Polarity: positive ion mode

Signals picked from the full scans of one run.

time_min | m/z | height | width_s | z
15.97 | 712.672 | 1.7e1 | 7 | -
15.98 | 594.594 | 7.1e1 | 5 | -
15.98 | 524.521 | 6.3e1 | 26 | -
15.98 | 129.988 | 1.6e1 | 15 | -
15.99 | 594.600 | 7.5e1 | 12 | -
15.99 | 617.426 | 4.2e1 | 4 | -
15.99 | 623.632 | 3.6e1 | 18 | -
15.99 | 674.670 | 3.3e1 | 3 | -
15.99 | 688.675 | 2.9e1 | 8 | -
15.99 | 528.548 | 2.9e1 | 10 | -
15.99 | 535.499 | 2.2e1 | 5 | -
16.00 | 588.545 | 4.6e1 | 4 | -
16.00 | 680.699 | 2.0e1 | 9 | -
16.00 | 653.671 | 1.8e1 | 3 | -
16.00 | 182.193 | 1.6e1 | 10 | -
16.01 | 349.276 | 7.8e1 | 4 | -
16.01 | 582.604 | 6.0e1 | 5 | -
16.01 | 397.292 | 5.2e1 | 11 | -
16.01 | 574.539 | 4.1e1 | 16 | -
16.01 | 666.400 | 3.8e1 | 4 | -
16.01 | 113.014 | 2.9e1 | 10 | -
16.01 | 508.489 | 2.7e1 | 10 | -
16.01 | 284.183 | 2.6e1 | 3 | -
16.01 | 410.241 | 2.1e1 | 5 | -
16.01 | 215.125 | 1.9e1 | 5 | -
16.02 | 332.300 | 7.5e1 | 5 | 1
16.02 | 310.734 | 6.3e1 | 3 | -
16.02 | 660.645 | 4.7e1 | 7 | -
16.02 | 642.596 | 4.0e1 | 9 | -
16.02 | 593.581 | 3.8e1 | 5 | -
16.02 | 635.630 | 3.6e1 | 4 | -
16.02 | 498.498 | 2.7e1 | 4 | -
16.03 | 652.673 | 4.9e1 | 4 | -
16.03 | 658.624 | 4.6e1 | 11 | -
16.03 | 200.164 | 4.1e1 | 3 | -
16.03 | 508.481 | 3.8e1 | 5 | -
16.03 | 312.178 | 3.0e1 | 3 | -
16.03 | 549.527 | 2.9e1 | 8 | -
16.03 | 649.647 | 2.7e1 | 18 | -
16.03 | 485.349 | 2.6e1 | 8 | -
16.03 | 256.157 | 2.5e1 | 3 | -
16.03 | 102.129 | 1.7e1 | 11 | -
16.03 | 612.536 | 1.7e1 | 4 | -
16.03 | 404.351 | 1.7e1 | 3 | -
16.03 | 632.620 | 6.2e1 | 14 | -
16.03 | 560.531 | 3.7e1 | 5 | -
16.03 | 309.977 | 2.4e1 | 4 | -
16.04 | 586.531 | 3.0e1 | 13 | -
16.04 | 226.954 | 2.9e1 | 9 | -
16.05 | 624.645 | 5.3e1 | 9 | -
16.05 | 644.624 | 5.0e1 | 8 | -
16.05 | 562.540 | 4.6e1 | 4 | -
16.05 | 548.514 | 4.2e1 | 5 | -
16.05 | 591.571 | 4.2e1 | 16 | -
16.05 | 628.586 | 3.6e1 | 5 | -
16.05 | 661.654 | 2.4e1 | 13 | -
16.05 | 700.689 | 2.2e1 | 11 | -
16.06 | 610.627 | 5.2e1 | 14 | 1
16.06 | 596.613 | 5.1e1 | 7 | -
16.06 | 579.571 | 4.6e1 | 11 | -
16.06 | 525.531 | 2.7e1 | 3 | -
16.06 | 682.645 | 2.4e1 | 3 | -
16.06 | 679.688 | 2.1e1 | 15 | -
16.07 | 576.551 | 6.1e1 | 43 | -
16.07 | 704.705 | 3.0e1 | 7 | -
16.07 | 542.563 | 3.0e1 | 9 | 1
16.08 | 540.551 | 5.6e1 | 44 | 1
16.08 | 616.589 | 5.6e1 | 14 | -
16.08 | 534.513 | 3.6e1 | 4 | -
16.08 | 702.684 | 2.3e1 | 4 | 1
16.08 | 714.683 | 2.0e1 | 4 | -
16.08 | 580.583 | 8.0e1 | 44 | 1
16.08 | 141.959 | 3.6e1 | 17 | -
16.08 | 678.687 | 2.9e1 | 7 | -
16.08 | 647.644 | 2.8e1 | 7 | -
16.08 | 498.508 | 2.6e1 | 8 | -
16.08 | 556.593 | 2.5e1 | 6 | -
16.08 | 229.145 | 2.3e1 | 8 | -
16.08 | 629.596 | 1.9e1 | 3 | -
16.09 | 554.565 | 6.4e1 | 30 | -
16.09 | 618.604 | 6.3e1 | 7 | -
16.09 | 441.311 | 4.7e1 | 3 | 1
16.09 | 676.676 | 4.1e1 | 29 | -
16.09 | 569.578 | 3.3e1 | 6 | -
16.09 | 565.551 | 3.2e1 | 8 | -
16.09 | 573.514 | 2.6e1 | 3 | -
16.09 | 617.583 | 2.6e1 | 5 | -
16.09 | 561.519 | 2.2e1 | 7 | -
16.09 | 528.559 | 1.9e1 | 4 | -
16.09 | 679.708 | 1.8e1 | 5 | -
16.10 | 622.632 | 7.3e1 | 13 | -
16.10 | 526.540 | 3.4e1 | 5 | -
16.10 | 427.308 | 2.7e1 | 17 | -
16.10 | 520.494 | 2.5e1 | 5 | -
16.10 | 583.601 | 2.3e1 | 3 | -
16.10 | 243.887 | 2.3e1 | 4 | -
16.10 | 470.472 | 1.9e1 | 4 | -
16.10 | 685.635 | 1.7e1 | 7 | -
16.10 | 718.719 | 1.7e1 | 4 | -
16.11 | 537.524 | 3.0e1 | 2 | -
16.11 | 273.170 | 2.9e1 | 8 | -
16.11 | 657.629 | 2.2e1 | 4 | -
16.11 | 612.635 | 2.1e1 | 5 | -
16.11 | 927.249 | 1.9e1 | 9 | -
16.11 | 707.736 | 1.9e1 | 5 | -
16.11 | 682.622 | 1.7e1 | 5 | -
16.11 | 527.529 | 1.6e1 | 8 | -
16.12 | 646.631 | 5.6e1 | 38 | -
16.12 | 602.572 | 5.2e1 | 15 | -
16.12 | 637.641 | 2.8e1 | 14 | -
16.12 | 112.516 | 2.2e1 | 15 | -
16.13 | 596.621 | 5.3e1 | 6 | -
16.13 | 548.518 | 5.0e1 | 5 | -
16.14 | 648.643 | 5.8e1 | 36 | -
16.14 | 596.612 | 4.4e1 | 7 | -
16.14 | 600.558 | 2.7e1 | 6 | -
16.14 | 712.683 | 2.5e1 | 7 | -
16.14 | 716.713 | 1.9e1 | 8 | -
16.14 | 590.569 | 6.6e1 | 13 | -
16.14 | 582.602 | 5.6e1 | 6 | -
16.14 | 593.584 | 4.6e1 | 10 | -
16.14 | 567.572 | 3.7e1 | 16 | -
16.14 | 670.640 | 3.4e1 | 5 | -
16.14 | 546.503 | 3.1e1 | 9 | -
16.14 | 556.583 | 2.8e1 | 13 | -
16.14 | 572.522 | 2.6e1 | 3 | -
16.14 | 532.490 | 2.2e1 | 10 | -
16.14 | 665.676 | 2.1e1 | 6 | -
16.14 | 559.513 | 1.7e1 | 5 | -
16.15 | 618.599 | 5.4e1 | 6 | -
16.15 | 587.537 | 2.6e1 | 4 | -
16.15 | 675.667 | 2.3e1 | 6 | -
16.15 | 621.448 | 2.1e1 | 7 | -
16.15 | 673.643 | 1.7e1 | 5 | -
16.15 | 668.618 | 1.7e1 | 6 | -
16.16 | 594.594 | 6.5e1 | 5 | -
16.16 | 602.564 | 4.6e1 | 17 | -
16.16 | 672.652 | 3.6e1 | 24 | -
16.16 | 628.576 | 3.4e1 | 9 | -
16.16 | 551.538 | 3.2e1 | 12 | -
16.16 | 666.690 | 3.2e1 | 10 | -
16.16 | 549.519 | 2.7e1 | 11 | -
16.16 | 525.531 | 2.5e1 | 6 | -
16.16 | 718.715 | 2.5e1 | 6 | -
16.16 | 113.018 | 2.1e1 | 4 | -
16.16 | 601.558 | 1.9e1 | 5 | -
16.17 | 566.568 | 7.7e1 | 43 | -
16.17 | 608.616 | 6.1e1 | 5 | -
16.17 | 301.293 | 5.2e1 | 3 | -
16.17 | 664.674 | 4.5e1 | 11 | -
16.17 | 358.312 | 4.3e1 | 3 | -
16.17 | 223.987 | 2.4e1 | 6 | -
16.17 | 730.719 | 1.6e1 | 5 | -
16.18 | 268.229 | 6.0e1 | 3 | -
16.18 | 658.636 | 3.9e1 | 7 | 1
16.18 | 628.588 | 3.8e1 | 5 | -
16.18 | 570.606 | 2.1e1 | 4 | -
16.18 | 599.417 | 2.0e1 | 6 | -
16.18 | 468.448 | 2.0e1 | 4 | -
16.19 | 250.178 | 4.7e1 | 4 | -
16.19 | 607.604 | 4.7e1 | 22 | -
16.19 | 581.584 | 4.2e1 | 9 | -
16.19 | 522.497 | 4.1e1 | 6 | -
16.19 | 537.519 | 3.2e1 | 7 | -
16.19 | 496.480 | 3.1e1 | 3 | -
16.19 | 656.611 | 3.0e1 | 8 | -
16.19 | 611.627 | 2.3e1 | 4 | -
16.19 | 678.692 | 3.1e1 | 6 | -
16.19 | 692.690 | 2.6e1 | 8 | -
16.19 | 494.465 | 2.5e1 | 12 | -
16.19 | 689.680 | 2.2e1 | 7 | -
16.19 | 528.550 | 2.0e1 | 4 | -
16.19 | 663.667 | 1.9e1 | 3 | -
16.20 | 610.634 | 5.0e1 | 7 | -
16.20 | 548.514 | 4.4e1 | 17 | -
16.20 | 523.496 | 2.5e1 | 8 | -
16.20 | 643.603 | 2.0e1 | 8 | -
16.20 | 136.026 | 1.7e1 | 6 | -
16.21 | 630.598 | 4.3e1 | 5 | -
16.21 | 441.311 | 3.3e1 | 8 | -
16.21 | 158.966 | 2.9e1 | 18 | -
16.21 | 521.485 | 1.9e1 | 7 | -
16.22 | 568.582 | 6.4e1 | 27 | -
16.22 | 579.570 | 4.5e1 | 16 | -
16.22 | 670.634 | 2.7e1 | 4 | -
16.22 | 649.660 | 2.7e1 | 5 | -
16.22 | 673.637 | 1.9e1 | 3 | -
16.23 | 551.537 | 3.0e1 | 4 | -
16.23 | 563.541 | 2.7e1 | 8 | -
16.23 | 629.578 | 2.4e1 | 4 | -
16.23 | 659.625 | 2.0e1 | 7 | -
16.23 | 675.671 | 1.9e1 | 3 | -
16.23 | 506.487 | 1.7e1 | 5 | -
16.23 | 717.711 | 1.6e1 | 4 | -
16.24 | 604.581 | 7.2e1 | 34 | -
16.24 | 520.483 | 3.0e1 | 8 | -
16.24 | 631.604 | 2.3e1 | 21 | -
16.24 | 606.601 | 7.2e1 | 18 | -
16.24 | 620.609 | 6.6e1 | 6 | -
16.24 | 674.648 | 3.4e1 | 9 | -
